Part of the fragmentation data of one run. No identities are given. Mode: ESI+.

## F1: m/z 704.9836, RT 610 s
strong (>30%): 704.9845
medium (5-30%): 681.4791 371.2505 226.9561 157.1275
weak (<5%): 703.4708 669.4473 527.3604 487.3340 362.9301 216.9279 158.9654 158.1337 99.0812

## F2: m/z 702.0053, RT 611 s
strong (>30%): 699.9751 699.4721 698.9665 698.4620 226.9583 157.1267
medium (5-30%): 681.9777 681.4849 429.3396 158.9690 158.1303 115.0785 99.0838 81.0332

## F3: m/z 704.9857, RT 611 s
strong (>30%): 704.9843
medium (5-30%): 681.4802 429.2923 371.2473 226.9581 157.1262
weak (<5%): 681.9688 487.3366 206.1456 184.0770 158.9691 99.0821 87.0448

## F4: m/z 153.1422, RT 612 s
strong (>30%): 153.1428
medium (5-30%): 125.1104 96.0835
weak (<5%): 111.0938

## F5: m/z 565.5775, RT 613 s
strong (>30%): 327.3453 310.3162 282.2851
medium (5-30%): 565.5761 563.3876 562.3367 429.3380 311.3220 309.3314 299.3126 283.2888 281.3012 226.9561 158.9688

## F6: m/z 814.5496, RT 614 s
strong (>30%): 814.5507 87.0464
medium (5-30%): 203.1331
weak (<5%): 812.5731 812.0779 791.5508 417.2526 341.2022 261.1762 229.1471 204.1351 200.1270 145.0897 117.0923

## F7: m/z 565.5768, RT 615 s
strong (>30%): 310.3173 282.2846
medium (5-30%): 565.5727 328.3468 327.3455 311.3183 309.3308 300.3200 299.3113 283.2889 281.3022 226.9578 158.9675 90.9779

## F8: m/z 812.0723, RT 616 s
strong (>30%): 203.1323 87.0465
medium (5-30%): 812.0716 792.0544 707.4672 475.2945 417.2509 341.2004 261.1743 229.1448 200.1263 175.1366 145.0908 117.0943

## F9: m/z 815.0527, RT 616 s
strong (>30%): 815.0518
medium (5-30%): 203.1332 200.1254 87.0462
weak (<5%): 812.5812 812.0672 791.5449 765.5067 649.4203 591.3807 417.2541 341.1989 261.1753 145.0891

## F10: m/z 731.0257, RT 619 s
strong (>30%): 728.4898 727.9872 727.4871 157.1259
medium (5-30%): 729.4902 728.9880 226.9589 215.1644 175.1393 159.1393 158.9679 115.0769 99.0828 87.0477

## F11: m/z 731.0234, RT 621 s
strong (>30%): 728.4997 727.9850 727.4811 157.1243
medium (5-30%): 729.4917 728.9934 710.4943 226.9571 215.1708 177.1221 175.1372 158.9668 99.0833 87.0461

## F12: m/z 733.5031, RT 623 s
strong (>30%): 733.5036
medium (5-30%): 226.9584 215.1706 157.1251 99.0823 87.0472
weak (<5%): 710.9990 710.5002 429.2874 371.2476 206.1448 177.1222 158.9672 90.9787

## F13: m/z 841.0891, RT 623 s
strong (>30%): 203.1334 87.0464
medium (5-30%): 475.2958 417.2570 261.1770 258.1675 233.1801 226.9568 200.1271 175.1370 145.0877 117.0943 115.0772 99.0820

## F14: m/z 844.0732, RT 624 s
strong (>30%): 844.0740
medium (5-30%): 841.5966 203.1342 87.0465
weak (<5%): 842.2668 821.5542 417.2525 319.2197 261.1748 229.1491 200.1245 157.1267 145.0894 88.0494

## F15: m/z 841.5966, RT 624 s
strong (>30%): 203.1322 87.0459
medium (5-30%): 841.5922 417.2537 341.2008 319.2183 261.1757 233.1783 229.1498 200.1274 175.1363 157.1278 145.0897 117.0939

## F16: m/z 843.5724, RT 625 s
strong (>30%): 843.5733 87.0463
medium (5-30%): 841.5953 841.0963 203.1332 200.1276
weak (<5%): 841.9330 475.2978 399.2474 341.2026 319.2186 261.1732 229.1490 145.0865

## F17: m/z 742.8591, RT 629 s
strong (>30%): 447.3002 203.1334 200.1295 175.1380 117.0942 87.0464
medium (5-30%): 729.5104 729.1790 438.3033 417.2274 226.9570 186.1268 157.1255 145.0907

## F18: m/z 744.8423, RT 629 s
strong (>30%): 744.8476 87.0468
medium (5-30%): 742.0040 728.8319 496.3392 475.2993 438.2892 429.2857 258.1685 203.1343 200.1258 145.0885 117.0938 81.0343

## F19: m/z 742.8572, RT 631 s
strong (>30%): 216.9245 203.1318 117.0939 87.0453
medium (5-30%): 737.5140 563.3884 554.3813 468.3141 467.3159 258.1696 229.1481 226.9583 200.1270 145.0917

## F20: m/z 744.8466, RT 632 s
strong (>30%): 744.8488
medium (5-30%): 737.5179 729.1810 621.4255 438.2962 380.2541 341.1988 261.1732 203.1330 200.1262 157.1264 117.0927 99.0814 87.0463

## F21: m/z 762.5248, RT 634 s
strong (>30%): 762.5245
medium (5-30%): 744.8435 744.5094 744.1720 226.9562 158.9681 157.1266
weak (<5%): 760.2043 745.1768 218.9206 216.9259 206.1464 177.1214 99.0836

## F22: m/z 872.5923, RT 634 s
strong (>30%): 872.5928
medium (5-30%): 870.6134 870.1114 226.9572 203.1316 200.1241 87.0460
weak (<5%): 417.2556 341.1980 319.2215 261.1751 229.1459 145.0889 117.0936

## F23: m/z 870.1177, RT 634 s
strong (>30%): 203.1322 87.0459
medium (5-30%): 870.1176 417.2559 319.2172 261.1743 233.1798 229.1476 226.9568 200.1261 175.1364 145.0903 117.0948 99.0811

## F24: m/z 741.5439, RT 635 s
strong (>30%): 117.0921 87.0458
medium (5-30%): 738.5110 737.5156 525.3535 438.2981 409.2752 380.2515 233.1806 203.1311 200.1259 186.1290 175.1388 157.1263

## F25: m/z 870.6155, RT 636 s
strong (>30%): 203.1326 87.0457
medium (5-30%): 870.6217 475.2939 417.2552 359.2094 319.2161 261.1749 229.1459 226.9533 200.1255 175.1364 145.0890 117.0938

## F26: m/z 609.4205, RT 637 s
strong (>30%): 609.4235
medium (5-30%): 505.3448 389.2538 327.3443 310.3134 216.9289 158.9681 87.0457
weak (<5%): 496.3422 467.3201 282.2845 200.9541 117.0948

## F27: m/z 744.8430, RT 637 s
strong (>30%): 744.8502
medium (5-30%): 737.5162 679.4771 505.3439 496.3380 467.3187 447.3006 438.2972 389.2589 226.9557 203.1292 200.1246 117.0926 87.0461

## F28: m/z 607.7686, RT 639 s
strong (>30%): 605.4251 605.3950 604.4172 467.3139 447.3047 389.2614 331.2144 226.9577 216.9288 206.8986 200.9554 186.1288 90.9803
medium (5-30%): 563.3889

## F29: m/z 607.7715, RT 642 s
strong (>30%): 605.4231 605.3944 604.4250 496.3280 447.2991 310.3146 216.9256 200.9584 117.0923
medium (5-30%): 563.3954 158.9686 87.0479

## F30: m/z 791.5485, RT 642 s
strong (>30%): 791.5443
medium (5-30%): 226.9569 216.9227 215.1700 158.9678 157.1273 99.0835
weak (<5%): 788.2089 768.5545 469.3334 206.1415 177.1244 90.9777 87.0446

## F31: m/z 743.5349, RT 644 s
strong (>30%): 737.5140 679.4734 505.3466 496.3404 467.3167 447.3008 409.2732 389.2574 216.9288 203.1331 186.1258 175.1339 117.0939 87.0456

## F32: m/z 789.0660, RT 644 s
strong (>30%): 786.5217 786.0307 785.5231 226.9551 157.1253
medium (5-30%): 787.5297 787.0352 763.5346 745.1953 216.9300 215.1720 117.0924 115.0793 99.0809

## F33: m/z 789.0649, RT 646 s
strong (>30%): 786.5324 786.0276 785.5249 157.1261
medium (5-30%): 787.0353 764.5106 745.1912 371.2503 226.9601 216.9290 215.1690 158.9691 87.0473

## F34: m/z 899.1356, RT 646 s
strong (>30%): 203.1314 200.1260 87.0465
medium (5-30%): 899.1321 897.6296 707.4622 417.2553 309.2832 233.1794 229.1443 226.9579 145.0883 117.0934 99.0832

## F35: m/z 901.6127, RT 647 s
strong (>30%): 901.6125
medium (5-30%): 899.6356 203.1324 200.1255 87.0459
weak (<5%): 899.1416 417.2514 341.1978 309.2830 261.1749 226.9567 204.1344 145.0860 117.0916

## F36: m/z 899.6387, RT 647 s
strong (>30%): 203.1339 87.0458
medium (5-30%): 899.6298 417.2474 319.2208 309.2833 261.1756 258.1713 229.1480 226.9551 200.1248 145.0896 117.0946 81.0339

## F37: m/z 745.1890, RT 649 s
strong (>30%): 745.1899
medium (5-30%): 737.5168 679.4717 525.3597 505.3363 496.3421 467.3198 438.2975 409.2740 389.2629 380.2572 233.1801 215.1510 87.0461

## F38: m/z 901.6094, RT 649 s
strong (>30%): 901.6111
medium (5-30%): 899.6296 899.1423 203.1316 200.1264 87.0462
weak (<5%): 417.2539 362.9326 341.1965 261.1775 229.1477 226.9571 216.9265 157.1236

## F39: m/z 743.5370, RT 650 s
strong (>30%): 737.5065 679.4809 621.4283 563.3788 525.3600 505.3412 496.3367 447.3023 438.2969 409.2752 389.2573 175.1358 117.0929 87.0465

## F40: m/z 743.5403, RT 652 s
strong (>30%): 737.5130 679.4735 554.8853 505.3472 496.3387 467.3119 447.3002 438.8051 438.2953 409.2724 380.2560 175.1369 117.0929 87.0463

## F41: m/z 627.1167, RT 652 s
strong (>30%): 226.9562 216.9256 158.9680 90.9797
medium (5-30%): 625.4012 624.0419 621.4235 563.3829 505.3435 447.2977 438.2977 389.2575 218.9247 117.0942

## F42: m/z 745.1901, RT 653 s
strong (>30%): 745.1880
medium (5-30%): 679.4682 525.3558 496.8404 496.3444 467.3203 447.2979 438.7969 438.2992 389.2587 380.2522 226.9557 117.0936 87.0451

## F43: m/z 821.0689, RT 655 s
strong (>30%): 821.0674
medium (5-30%): 785.5355 371.2447 352.9094 226.9553 216.9245 158.9665 157.1263 99.0823 87.0467
weak (<5%): 803.5696 786.0244 177.1214 115.0796

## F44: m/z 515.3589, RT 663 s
strong (>30%): 515.3600
medium (5-30%): 513.3438 226.9586 158.9681
weak (<5%): 243.9471

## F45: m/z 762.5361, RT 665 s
strong (>30%): 226.9543 87.0453
medium (5-30%): 745.1835 744.8513 533.3376 352.9059 341.1970 261.1742 255.1635 216.9267 203.1321 200.1238 158.9660 117.0956

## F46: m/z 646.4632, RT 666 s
strong (>30%): 505.3276 467.8128 467.3180 447.3055 438.3020 371.2473 273.1938 226.9572 216.9244 175.1369 158.9654 117.0930 90.9812 87.0436

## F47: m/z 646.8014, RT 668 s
strong (>30%): 621.4192 563.3806 505.3415 467.8067 467.3177 438.2934 389.2583 331.2102 313.2014 226.9550 216.9254 175.1359 158.9676 117.0938

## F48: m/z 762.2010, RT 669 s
strong (>30%): 226.9559 216.9246 87.0452
medium (5-30%): 748.8417 748.5193 496.8429 417.2440 362.9320 352.9029 261.1778 218.9241 203.1328 158.9690 117.0912

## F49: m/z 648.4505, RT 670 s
strong (>30%): 648.4504
medium (5-30%): 646.9396 646.4295 621.4299 447.3004 389.2597 87.0458
weak (<5%): 563.3760 496.3333 409.2741 226.9577 186.1275 158.9670 117.0938

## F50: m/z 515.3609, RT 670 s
strong (>30%): 515.3604
medium (5-30%): 226.9562 158.9681 90.9784
weak (<5%): 513.3462

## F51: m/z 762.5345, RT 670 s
strong (>30%): 352.9041 226.9543 216.9262 203.1302 200.1235 87.0450
medium (5-30%): 748.8624 742.9982 438.2927 261.1721 229.1463 158.9688 157.1257 117.0936

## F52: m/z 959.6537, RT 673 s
strong (>30%): 959.6551 309.2847
medium (5-30%): 957.6709 957.1787 935.6545 935.3320 934.9818 912.6428 310.2880 283.2679 226.9529 203.1319 117.0930 87.0455

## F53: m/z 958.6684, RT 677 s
strong (>30%): 958.6652 309.2826
medium (5-30%): 935.3311 934.9894 310.2852 265.2559 226.9545 203.1281 109.1036 87.0465
weak (<5%): 956.0197 229.1498 158.9682 145.0878

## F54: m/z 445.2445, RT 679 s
strong (>30%): 445.2466 399.2400
medium (5-30%): 443.3402 400.2470 341.1946 299.1669 226.9568 158.9643 107.9692 90.9763

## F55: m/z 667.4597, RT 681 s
strong (>30%): 667.4553 226.9546 158.9676
medium (5-30%): 651.7787 648.7891 496.3292 447.2900 438.3008 409.2736 311.3037 216.9247 203.1311 90.9790 87.0461

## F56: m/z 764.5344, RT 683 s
strong (>30%): 764.5349
medium (5-30%): 763.0303 762.5175 737.5063 583.3955 525.3588 467.3138 380.2507 226.9558 216.9262 175.1359 117.0945 87.0463
weak (<5%): 554.3864

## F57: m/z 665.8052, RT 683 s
strong (>30%): 226.9544 158.9655
medium (5-30%): 663.4283 663.3658 662.4365 651.7792 621.4175 496.3364 447.2982 438.2943 261.1720 117.0920 90.9763 87.0459

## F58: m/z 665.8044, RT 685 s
strong (>30%): 226.9542 158.9665 87.0459
medium (5-30%): 663.4205 651.7835 467.3145 438.7930 438.2889 203.1324 200.1264 186.1248 175.1376 117.0955 90.9779

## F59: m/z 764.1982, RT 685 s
strong (>30%): 764.1985 226.9536
medium (5-30%): 762.5161 496.3371 467.3141 447.3014 438.7932 438.2941 409.2687 389.2568 216.9260 158.9685 117.0926 87.0444

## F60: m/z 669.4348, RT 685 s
strong (>30%): 667.7952 667.4573 667.1144 666.7791
medium (5-30%): 669.4380 226.9554 158.9659
weak (<5%): 667.7089 651.7788 648.1016 505.3384 496.3329 233.1821 87.0456

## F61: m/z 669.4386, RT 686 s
strong (>30%): 667.7961 667.4561 667.1143 666.7817
medium (5-30%): 669.4408 226.9547 158.9666
weak (<5%): 667.6989 651.7756 651.4453 447.3010 438.8001 389.2546 90.9772

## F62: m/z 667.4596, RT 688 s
strong (>30%): 667.4598
medium (5-30%): 226.9545 158.9662 87.0454
weak (<5%): 621.4268 563.3815 505.3363 447.2957 438.2974 417.2463 409.2758 380.2514 117.0921 90.9774

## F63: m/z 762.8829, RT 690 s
strong (>30%): 226.9541
medium (5-30%): 583.4068 496.3316 467.8158 438.7967 438.2902 409.2721 389.2568 352.9031 216.9278 175.1335 117.0939 115.0769 87.0461

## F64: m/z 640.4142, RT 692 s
strong (>30%): 640.4214
medium (5-30%): 283.2709 226.9539 216.9265 162.9976 158.9672 90.9785 87.0458

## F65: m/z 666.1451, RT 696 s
strong (>30%): 505.3402 226.9551 158.9657
medium (5-30%): 621.4274 467.8156 447.2991 438.7930 438.2904 409.2721 389.2606 380.2512 117.0937 90.9780 87.0473

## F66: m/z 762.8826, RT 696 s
strong (>30%): 737.5136 467.3124 438.2898 313.2003 226.9549 216.9264 158.9669
medium (5-30%): 554.3776 525.3521 496.3340 175.1372 117.0912 90.9781 87.0459

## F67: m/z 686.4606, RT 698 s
strong (>30%): 686.4590
medium (5-30%): 683.9548 683.4536 671.1240 670.7938 667.7913 667.4623 226.9544 87.0442
weak (<5%): 684.4485 668.1339 505.3389 117.0909 90.9780

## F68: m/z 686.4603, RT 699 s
strong (>30%): 686.4594
medium (5-30%): 683.4545 667.4587 226.9521 203.1287 87.0447
weak (<5%): 684.4618 683.9589 671.4629 671.1213 667.7934 417.2471 261.1737 117.0920

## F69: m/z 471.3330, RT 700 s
strong (>30%): 471.3324
medium (5-30%): 158.9683 135.0037 132.9906

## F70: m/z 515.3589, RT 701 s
strong (>30%): 515.3577
medium (5-30%): 175.0335 158.9669 90.9783
weak (<5%): 226.9516 176.0654 107.9691

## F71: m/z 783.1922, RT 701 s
strong (>30%): 783.1992
medium (5-30%): 779.5323 767.5330 764.8658 764.5363 764.1934 226.9536 203.1330 87.0459
weak (<5%): 261.1701 229.1474 200.1221 158.9656 157.1259

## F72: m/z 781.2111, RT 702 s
strong (>30%): 779.5323 258.1651 226.9539 203.1327 200.1258 117.0927 87.0452
medium (5-30%): 779.0029 778.5186 767.8644 764.5373 261.1736 216.9279 145.0885

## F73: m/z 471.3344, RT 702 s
strong (>30%): 471.3350
weak (<5%): 135.0083

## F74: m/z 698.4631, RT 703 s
strong (>30%): 698.4595 226.9555
medium (5-30%): 696.8007 696.1458 695.8003 695.4726 695.2422 680.8246 675.4530 560.5310 362.9297 158.9675 90.9791 87.0443

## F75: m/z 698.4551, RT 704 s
strong (>30%): 698.4579 695.4692 226.9545
medium (5-30%): 696.4783 696.1339 695.8031 675.4659 475.2928 362.9306 294.9433 203.1342 158.9651 90.9761 87.0443

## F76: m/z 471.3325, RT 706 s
strong (>30%): 471.3354
medium (5-30%): 469.3161
weak (<5%): 135.0039

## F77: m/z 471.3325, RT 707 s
strong (>30%): 471.3318
medium (5-30%): 468.5496
weak (<5%): 469.3195 132.9926 90.9776

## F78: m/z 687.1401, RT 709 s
strong (>30%): 687.1432
medium (5-30%): 685.4456 467.3098 438.2964 226.9545 87.0450
weak (<5%): 679.4626 563.3800 505.3335 496.3357 447.2932 409.2693 389.2510 117.0926

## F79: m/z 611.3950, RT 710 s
strong (>30%): 611.3935
medium (5-30%): 609.4206 588.9002 588.3874 226.9530 200.9559 90.9785 87.0456

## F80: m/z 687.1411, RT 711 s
strong (>30%): 687.1413
medium (5-30%): 409.2708
weak (<5%): 679.4592 621.4205 563.3817 496.8339 496.3358 467.3138 447.2966 438.2935 389.2520 226.9553 175.1353 87.0443

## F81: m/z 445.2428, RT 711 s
strong (>30%): 445.2440
medium (5-30%): 443.3381 443.2936 399.2414 226.9514 199.0687 158.9650 107.9673 90.9781
weak (<5%): 175.0365

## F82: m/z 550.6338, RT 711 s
strong (>30%): 550.6328
medium (5-30%): 158.9680
weak (<5%): 226.9502

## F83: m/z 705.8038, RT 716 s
strong (>30%): 705.8065 226.9531
medium (5-30%): 687.4765 687.1417 686.8095 362.9304 203.1292 158.9662 87.0447
weak (<5%): 690.4763 417.2459 294.9422 261.1730 90.9768

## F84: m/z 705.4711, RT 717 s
strong (>30%): 705.4713 226.9541
medium (5-30%): 687.1398 686.8098 362.9270 200.1234 158.9647 87.0452
weak (<5%): 690.8115 690.4700 417.2461 294.9390 227.9575 203.1302

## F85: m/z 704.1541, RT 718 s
strong (>30%): 226.9531
medium (5-30%): 690.4705 690.1315 686.8084 430.9140 362.9311 203.1306 200.1228 158.9659 90.9781 87.0451
weak (<5%): 591.3727 417.2555 258.1633

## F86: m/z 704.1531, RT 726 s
strong (>30%): 226.9536
medium (5-30%): 690.4752 679.4598 525.3581 430.9182 362.9262 294.9391 216.9266 203.1287 200.1262 158.9658 87.0440
weak (<5%): 496.8385 145.0875

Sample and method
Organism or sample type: Mus musculus
Instrument: maXis
Preparation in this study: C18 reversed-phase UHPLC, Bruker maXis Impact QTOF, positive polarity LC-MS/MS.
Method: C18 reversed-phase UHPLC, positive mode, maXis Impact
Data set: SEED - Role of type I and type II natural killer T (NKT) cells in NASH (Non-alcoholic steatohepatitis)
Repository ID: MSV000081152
